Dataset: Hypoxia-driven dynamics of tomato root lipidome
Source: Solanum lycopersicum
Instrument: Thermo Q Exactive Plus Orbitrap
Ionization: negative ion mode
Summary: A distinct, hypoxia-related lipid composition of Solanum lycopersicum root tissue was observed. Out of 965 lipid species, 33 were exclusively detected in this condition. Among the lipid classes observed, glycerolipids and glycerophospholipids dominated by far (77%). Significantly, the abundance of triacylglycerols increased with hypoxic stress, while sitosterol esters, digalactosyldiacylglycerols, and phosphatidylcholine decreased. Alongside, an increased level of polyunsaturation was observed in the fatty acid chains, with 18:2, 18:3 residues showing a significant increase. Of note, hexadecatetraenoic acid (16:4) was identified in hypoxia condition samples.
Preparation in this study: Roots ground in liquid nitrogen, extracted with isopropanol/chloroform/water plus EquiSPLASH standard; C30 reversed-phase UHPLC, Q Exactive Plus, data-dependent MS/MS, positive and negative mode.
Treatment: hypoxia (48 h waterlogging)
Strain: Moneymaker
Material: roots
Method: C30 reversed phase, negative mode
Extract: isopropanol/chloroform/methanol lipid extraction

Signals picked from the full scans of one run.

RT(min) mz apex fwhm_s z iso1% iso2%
12.39 693.4761 1.5e5 8 1 34 -
12.39 750.5070 1.3e5 13 1 50 -
12.39 127.0388 8.1e4 39 - - -
12.39 217.8535 7.0e4 19 - - -
12.39 158.8922 6.7e4 24 - - -
12.39 643.4414 5.0e4 13 - - -
12.41 817.5144 5.0e5 14 1 48 15
12.41 705.4716 1.3e5 16 1 39 -
12.41 602.4828 7.3e4 16 1 51 -
12.41 614.5005 6.5e4 14 - - -
12.41 682.4878 6.2e4 13 - - -
12.47 112.9976 7.5e4 11 - - -
12.49 975.4910 8.5e4 17 - - -
12.55 826.6257 6.2e4 8 - - -
12.55 112.9976 5.9e4 4 - - -
12.56 766.5459 8.5e4 6 - - -
12.59 826.6428 9.5e4 9 1 52 -
12.60 976.4906 5.9e4 16 - - -
12.60 754.5032 5.7e4 14 - - -
12.61 827.3336 4.7e4 14 1 49 -
12.62 974.4900 5.2e4 14 - - -
12.62 816.5317 5.0e4 14 1 71 -
12.66 797.6147 5.6e4 17 1 56 -
12.67 719.4872 3.7e5 15 1 41 11
12.69 159.0288 4.7e4 86 - - -
12.72 889.5298 1.5e5 9 1 64 22
12.72 947.5943 8.8e4 9 1 49 -
12.72 112.9799 7.4e4 8 - - -
12.72 112.9976 5.5e4 16 - - -
12.72 109.5143 5.0e4 8 - - -
12.75 935.5194 1.1e5 8 1 76 -
12.75 856.5244 1.0e5 9 - - -
12.75 857.5274 9.7e4 7 - - -
12.75 578.4192 8.7e4 9 1 33 -
12.75 791.5311 4.9e4 8 1 76 -
12.77 695.5621 2.0e5 7 1 40 -
12.77 772.5172 9.9e4 9 - - -
12.80 112.9801 1.2e5 16 - - -
12.80 767.4873 8.0e4 8 1 50 -
12.80 715.4561 6.6e4 18 1 40 -
12.80 657.4504 5.7e4 20 1 55 -
12.83 669.4504 5.2e5 19 1 40 11
12.83 112.9976 7.2e4 17 - - -
12.85 840.5454 4.0e5 11 1 43 13
12.85 145.0495 3.0e5 35 - - -
12.85 726.5503 2.2e5 12 1 41 15
12.85 113.0231 1.8e5 11 - - -
12.85 741.4718 1.6e5 17 - - -
12.85 760.5576 9.5e4 8 - - -
12.85 814.5610 9.3e4 12 1 50 -
12.85 158.9688 6.2e4 21 - - -
12.85 111.0074 6.2e4 35 - - -
12.85 193.9306 6.0e4 34 - - -
12.85 173.9253 5.9e4 20 - - -
12.85 115.9150 5.8e4 14 - - -
12.88 859.5342 4.3e5 12 1 54 17
12.88 767.5315 3.4e5 9 1 37 13
12.88 146.9224 2.9e5 91 - - -
12.88 437.2057 8.1e4 9 - - -
12.88 762.5303 6.0e4 12 1 49 48
12.90 829.5667 3.6e5 21 - - -
12.90 112.9882 1.2e5 20 - - -
12.90 114.9885 1.1e5 18 - - -
12.92 112.9455 1.3e5 15 - - -
12.92 112.9884 1.2e5 17 - - -
12.92 342.8549 8.2e4 15 - - -
12.92 429.3586 7.9e4 12 - - -
12.92 226.9781 7.5e4 15 - - -
12.92 158.9812 7.2e4 28 - - -
12.92 597.1888 5.9e4 14 - - -
12.92 213.9102 5.7e4 12 - - -
12.95 212.9103 5.0e5 15 - - -
12.95 200.8582 2.2e5 10 - - -
12.95 643.1787 1.2e5 12 1 45 -
12.95 112.9803 1.1e5 21 - - -
12.95 341.8573 8.6e4 17 - - -
12.95 158.9676 7.3e4 24 - - -
12.95 158.9805 4.9e4 31 - - -
12.98 258.9007 3.7e5 9 - - -
12.98 127.0387 8.4e4 24 - - -
12.98 259.9006 7.6e4 12 - - -
12.98 313.0786 7.1e4 8 - - -
12.98 212.8490 4.8e4 10 - - -
13.00 951.2344 4.6e5 9 1 82 72
13.00 135.8935 7.2e4 12 - - -
13.00 239.0595 6.1e4 8 - - -
13.00 165.0399 5.4e4 20 - - -
13.00 157.8999 5.3e4 12 - - -
13.03 136.8904 1.7e5 12 - - -
13.03 845.4278 1.5e5 17 - - -
13.03 887.4383 1.3e5 16 - - -
13.03 839.4352 6.9e4 13 - - -
13.08 830.5698 1.1e5 19 1 23 -
13.08 384.2628 7.5e4 64 - - -
13.11 561.5232 1.4e5 9 1 41 -
13.12 838.4336 9.1e4 16 - - -
13.12 886.4385 8.1e4 16 - - -
13.12 888.4392 7.8e4 14 - - -
13.12 577.4470 5.8e4 12 1 56 -
13.16 760.5578 1.6e5 9 1 41 13
13.16 831.5300 8.9e4 8 1 55 -
13.16 852.5750 7.0e4 16 - - -
13.16 737.8645 5.0e4 14 - - -
13.19 846.4303 7.6e4 17 1 56 -
13.19 112.9976 5.6e4 5 - - -
13.21 767.5313 1.1e5 8 - - -
13.21 842.4281 6.6e4 13 1 73 -
13.21 853.5793 5.6e4 6 - - -
13.24 598.5056 3.4e5 11 1 38 8
13.24 781.6318 8.0e4 8 - - -
13.24 843.5296 5.3e4 6 1 62 -
13.26 595.4217 5.1e5 12 1 33 7
13.26 666.4931 1.2e5 7 1 35 -
13.26 752.5360 9.9e4 8 - - -
13.26 565.3202 8.7e4 9 1 29 -
13.29 519.3303 9.6e4 9 1 47 -
13.29 115.8797 4.9e4 8 - - -
13.32 756.5186 4.7e5 14 1 51 11
13.32 771.5182 1.6e5 13 - - -
13.32 596.4896 1.3e5 14 1 50 -
13.32 664.4775 9.3e4 13 1 35 -
13.32 112.9977 6.9e4 18 - - -
13.35 710.4660 1.4e5 11 1 68 -
13.37 688.4926 6.2e4 13 1 41 -
13.40 231.9314 2.3e5 69 - - -
13.40 707.4870 1.8e5 13 1 37 -
13.40 559.4367 6.6e4 28 1 40 -
13.43 112.9798 1.4e5 11 - - -
13.43 835.5587 1.0e5 13 1 53 -
13.43 768.5180 7.6e4 13 1 43 -
13.45 859.5343 4.5e5 10 1 49 16
13.45 824.5473 8.6e4 15 1 39 -
13.45 870.5411 8.3e4 15 1 53 -
13.45 115.9149 7.7e4 21 - - -
13.48 973.6110 4.7e5 11 1 66 18
13.48 756.5631 2.1e5 13 1 48 -
13.48 115.9228 6.5e4 31 - - -
13.51 216.8533 5.3e5 16 - - -
13.51 776.5450 2.4e5 13 1 49 -
13.51 134.9206 1.7e5 23 - - -
13.51 112.9456 1.6e5 15 - - -
13.51 145.9256 1.1e5 24 - - -
13.51 217.8534 1.1e5 11 - - -
13.51 157.8999 7.9e4 23 - - -
13.51 116.8860 5.4e4 23 - - -
13.53 114.9327 4.8e5 23 - - -
13.53 798.5289 2.3e5 13 1 39 -
13.53 683.4659 1.8e5 23 1 43 -
13.53 112.9803 1.8e5 20 - - -
13.53 643.1786 1.7e5 32 - - -
13.53 118.9351 1.4e5 37 - - -
13.53 680.4874 8.0e4 10 1 41 -
13.53 709.4823 6.2e4 15 - - -
13.53 144.9587 6.1e4 38 - - -
13.53 198.8637 5.0e4 15 - - -
13.56 145.0495 3.3e5 53 - - -
13.56 130.9277 2.4e5 32 - - -
13.56 118.9255 2.4e5 26 - - -
13.56 115.9606 8.1e4 10 - - -
13.56 873.5513 6.8e4 8 1 48 -
13.56 119.9230 6.2e4 21 - - -
13.56 484.2501 6.0e4 11 - - -
13.59 781.5482 9.1e4 10 - - -
13.59 112.9977 7.6e4 16 - - -
13.59 115.8799 6.7e4 15 - - -
13.59 840.4713 5.8e4 11 - - -
13.59 116.9315 5.6e4 23 - - -
13.62 772.5135 4.7e5 13 1 43 10
13.62 739.5410 2.7e5 15 - - -
13.62 113.0240 1.7e5 11 - - -
13.62 786.5736 1.5e5 13 1 44 -
13.62 114.9885 1.4e5 35 - - -
13.62 644.1807 9.3e4 23 - - -
13.62 159.0407 7.3e4 46 - - -
13.64 113.0229 2.3e5 24 - - -
13.64 127.0388 9.4e4 44 - - -
13.64 159.0387 8.7e4 37 - - -
13.64 160.9900 6.8e4 26 - - -
13.64 737.5471 6.3e4 11 - - -
13.64 176.9124 5.5e4 29 - - -
13.64 116.9678 5.3e4 38 - - -
13.64 204.8820 4.8e4 19 - - -
13.67 784.5138 4.1e5 13 1 39 -
13.67 793.5147 2.0e5 15 1 52 -
13.67 112.9803 1.9e5 22 - - -
13.67 160.9173 1.7e5 23 - - -
13.67 764.5233 1.5e5 13 1 53 -
13.67 102.9305 1.1e5 19 - - -
13.67 158.9680 1.1e5 23 - - -
13.67 115.9159 9.4e4 16 - - -
13.67 115.9592 8.9e4 31 - - -
13.67 118.9315 7.3e4 23 - - -
13.67 330.8571 6.8e4 18 - - -
13.67 144.9163 6.2e4 23 - - -
13.67 999.6256 5.3e4 15 - - -
13.67 144.9781 5.2e4 21 - - -
13.67 135.8936 5.0e4 21 - - -
13.67 112.9908 4.8e4 31 - - -
13.70 597.1888 1.7e5 16 1 43 -
13.70 162.8924 1.6e5 34 - - -
13.70 199.8504 1.4e5 21 - - -
13.70 341.8573 1.3e5 26 - - -
13.70 303.8985 1.2e5 21 - - -
13.70 437.2058 1.1e5 26 - - -
13.70 156.8938 1.1e5 32 - - -
13.70 551.1987 1.0e5 19 - - -
13.70 206.9721 8.4e4 28 - - -
13.70 101.9400 8.4e4 28 - - -
13.70 115.8784 8.1e4 15 - - -
13.70 407.1688 8.0e4 23 - - -
13.70 261.9141 7.9e4 21 - - -
13.70 256.9063 7.6e4 21 - - -
13.70 158.8921 6.6e4 28 - - -
13.70 629.1266 6.5e4 16 1 43 -
13.70 164.8945 6.2e4 28 - - -
13.70 343.8528 6.1e4 23 - - -
13.70 583.1364 6.1e4 24 1 36 -
13.70 183.8971 5.9e4 11 - - -
13.70 770.5343 5.7e4 15 - - -
13.70 653.5115 5.2e4 16 - - -
13.70 159.9818 5.1e4 24 - - -
13.70 257.9084 5.0e4 28 - - -
13.70 204.9398 4.8e4 17 - - -
13.72 189.9204 5.3e5 26 - - -
13.72 118.9229 4.7e5 23 - - -
13.72 101.9323 4.3e5 29 1 8 -
13.72 200.8582 4.2e5 21 - - -
13.72 145.9301 3.0e5 34 - - -
13.72 121.0282 2.8e5 261 - - -
13.72 226.9781 2.7e5 19 - - -
13.72 216.8791 2.2e5 47 - - -
13.72 259.9006 2.0e5 21 - - -
13.72 342.8550 1.9e5 21 - - -
13.72 213.9102 1.3e5 23 - - -
13.72 159.8929 1.2e5 26 - - -
13.72 117.9237 1.2e5 24 - - -
13.72 160.8916 1.1e5 37 - - -
13.72 158.9690 1.1e5 13 - - -
13.72 336.8556 1.0e5 19 - - -
13.72 128.9273 9.8e4 23 - - -
13.72 173.9253 9.6e4 40 - - -
13.72 101.9227 9.4e4 26 - - -
13.72 201.8584 9.3e4 19 - - -
13.72 334.8548 8.1e4 19 - - -
13.72 158.9087 7.6e4 14 - - -
13.72 333.8560 7.5e4 19 - - -
13.72 206.8828 6.4e4 26 - - -
13.72 161.8930 6.4e4 26 - - -
13.72 228.9054 5.9e4 24 - - -
13.72 115.9405 5.8e4 21 - - -
13.72 190.9204 5.6e4 24 - - -
13.72 340.8596 5.6e4 26 - - -
13.72 260.8992 5.5e4 18 - - -
13.72 146.9379 5.4e4 23 - - -
13.72 335.8562 5.4e4 21 - - -
13.72 332.8267 5.1e4 18 - - -
13.72 111.0074 5.1e4 44 - - -
13.72 693.4505 5.0e4 42 - - -
13.72 203.8831 4.8e4 24 - - -
13.72 721.5033 4.8e4 20 1 46 -
13.75 142.9278 4.9e5 37 - - -
13.75 131.9144 1.9e5 28 1 11 -
13.75 112.9883 1.8e5 37 - - -
13.75 115.9236 1.0e5 36 - - -
13.75 160.9344 7.7e4 23 - - -
13.75 787.5314 7.0e4 11 - - -
13.75 144.9283 6.7e4 23 - - -
13.75 210.9159 6.1e4 21 - - -
13.78 138.0185 2.2e5 160 - - -
13.78 158.9828 7.6e4 24 - - -
13.78 158.9899 5.3e4 37 - - -
13.81 475.3794 1.3e5 15 1 37 -
13.81 180.9726 7.6e4 35 - - -
13.81 774.5731 6.4e4 17 1 61 -
13.83 764.5458 2.1e5 13 - - -
13.89 127.0388 8.3e4 20 - - -
13.89 836.5804 6.8e4 13 1 49 -
13.90 765.5492 1.1e5 11 1 25 -
13.90 112.9977 5.8e4 15 - - -
13.91 761.5250 1.5e5 17 - - -
13.92 728.5150 1.6e5 14 - - -
13.92 757.5220 7.7e4 16 - - -
13.92 742.5436 7.4e4 9 - - -
13.94 113.0231 1.2e5 2 - - -
13.94 802.6391 1.1e5 15 1 46 -
13.95 733.5032 7.1e4 16 - - -
13.95 950.4902 6.3e4 16 - - -
13.96 756.5186 1.6e5 15 - - -
13.96 951.4901 9.8e4 18 1 74 37
13.96 870.5490 5.9e4 13 1 55 -
13.98 743.5418 4.9e4 8 - - -
14.04 770.5349 6.9e4 14 - - -
14.06 891.5454 1.6e5 7 1 57 18
14.08 767.5311 8.8e4 6 - - -
14.08 937.5356 5.3e4 6 1 74 -
14.10 106.8476 9.2e4 9 - - -
14.10 797.5421 7.8e4 12 1 50 -
14.10 106.9591 5.2e4 11 - - -
14.16 743.4869 5.8e4 14 1 39 -
14.18 117.9350 3.0e5 14 - - -
14.18 592.5289 8.9e4 16 1 60 -
14.18 977.5060 5.8e4 13 1 74 -
14.20 790.5609 3.7e5 13 1 48 15
14.20 687.5212 6.6e4 14 - - -
14.22 397.3687 2.3e5 14 1 32 -
14.22 642.5200 2.1e5 13 - - -
14.22 691.5208 1.6e5 16 1 27 -
14.24 529.5309 2.1e5 11 1 38 -
14.24 565.5098 1.5e5 13 1 41 -
14.26 600.5211 1.1e5 13 1 39 -
14.29 812.5452 2.2e5 13 1 49 13
14.29 112.9976 8.7e4 19 - - -
14.29 688.5126 6.9e4 9 - - -
14.29 668.5089 5.1e4 10 - - -
14.32 987.6263 2.8e5 13 1 55 23
14.32 717.4718 1.6e5 23 1 49 -
14.32 112.9883 1.5e5 27 - - -
14.32 786.5734 1.4e5 11 1 63 -
14.32 131.9144 1.1e5 22 - - -
14.32 341.8573 1.1e5 14 - - -
14.32 193.9308 6.1e4 15 - - -
14.34 113.9249 4.1e5 19 - - -
14.34 133.9223 3.4e5 26 - - -
14.34 118.9229 2.3e5 12 - - -
14.34 112.9444 1.5e5 7 - - -
14.34 580.4946 1.4e5 11 1 36 -
14.34 226.9780 1.3e5 10 - - -
14.34 861.5499 1.2e5 15 1 49 -
14.34 162.8924 1.1e5 13 - - -
14.34 160.9173 9.1e4 21 - - -
14.34 148.9379 8.8e4 42 - - -
14.34 180.9726 8.2e4 10 - - -
14.34 118.9351 7.7e4 11 - - -
14.34 173.9253 7.6e4 19 - - -
14.34 437.2058 7.4e4 12 1 34 -
14.34 551.1989 7.0e4 11 - - -
14.34 648.4820 6.8e4 10 - - -
14.34 206.9722 6.7e4 14 - - -
14.34 158.9812 6.5e4 32 - - -
14.34 160.8916 6.4e4 26 - - -
14.34 101.9227 6.4e4 18 - - -
14.34 115.9150 6.1e4 8 - - -
14.34 115.9236 5.8e4 16 - - -
14.34 407.1688 5.8e4 10 - - -
14.34 156.8938 5.7e4 30 - - -
14.34 340.8597 5.5e4 11 - - -
14.34 115.8781 5.4e4 11 - - -
14.34 146.9265 5.1e4 26 - - -
14.34 669.4502 4.9e4 27 - - -
14.34 158.9099 4.9e4 25 - - -
14.37 113.0230 2.5e5 14 - - -
14.37 258.9008 2.1e5 9 - - -
14.37 697.4815 1.9e5 13 1 39 -
14.37 112.9804 1.9e5 19 - - -
14.37 342.8550 1.7e5 11 - - -
14.37 643.1786 1.2e5 6 1 49 -
14.37 597.1885 1.2e5 9 1 32 -
14.37 112.9874 1.2e5 16 - - -
14.37 200.8582 1.1e5 9 - - -
14.37 807.5304 1.0e5 9 1 41 -
14.37 127.0388 9.4e4 33 - - -
14.37 796.5983 8.6e4 14 - - -
14.37 158.9674 7.4e4 14 - - -
14.37 213.9103 7.2e4 9 - - -
14.37 102.9305 6.5e4 12 - - -
14.37 145.9256 6.0e4 13 - - -
14.37 159.0392 6.0e4 18 - - -
14.37 694.4729 6.0e4 7 - - -
14.37 112.9977 5.9e4 12 - - -
14.37 115.9602 5.7e4 19 - - -
14.37 164.8945 5.1e4 19 - - -
14.37 111.0074 5.1e4 43 - - -
14.37 101.9400 5.1e4 13 - - -
14.37 158.8921 5.0e4 11 - - -
14.37 259.9008 4.9e4 14 - - -
14.40 112.9460 1.2e5 25 - - -
14.40 676.4928 6.8e4 14 1 37 -
14.40 157.8999 4.8e4 20 - - -
14.48 216.8533 4.3e5 5 - - -
14.48 134.8934 2.8e5 22 - - -
14.48 217.8534 9.4e4 7 - - -
14.48 158.9679 5.7e4 21 - - -
14.48 115.9151 5.3e4 20 - - -
14.48 598.5052 5.0e4 11 - - -
14.50 723.5092 1.0e5 17 - - -
14.52 864.4390 1.0e5 15 - - -
14.52 136.8904 8.1e4 21 - - -
14.53 854.5922 1.4e5 14 1 48 18
14.53 718.5203 7.4e4 13 - - -
14.54 781.5728 1.2e5 9 1 54 13
14.56 714.4428 1.6e5 15 1 41 -
14.56 715.1406 5.3e4 8 - - -
14.57 863.4377 1.5e5 17 - - -
14.57 862.4389 8.8e4 16 - - -
14.57 845.5465 5.2e4 6 1 44 -
14.58 814.4337 2.0e5 11 1 51 -
14.58 782.4961 5.5e4 15 - - -
14.58 178.6283 4.9e4 13 - - -
14.62 747.5187 5.3e5 13 1 42 11
14.63 165.0399 9.2e4 8 - - -
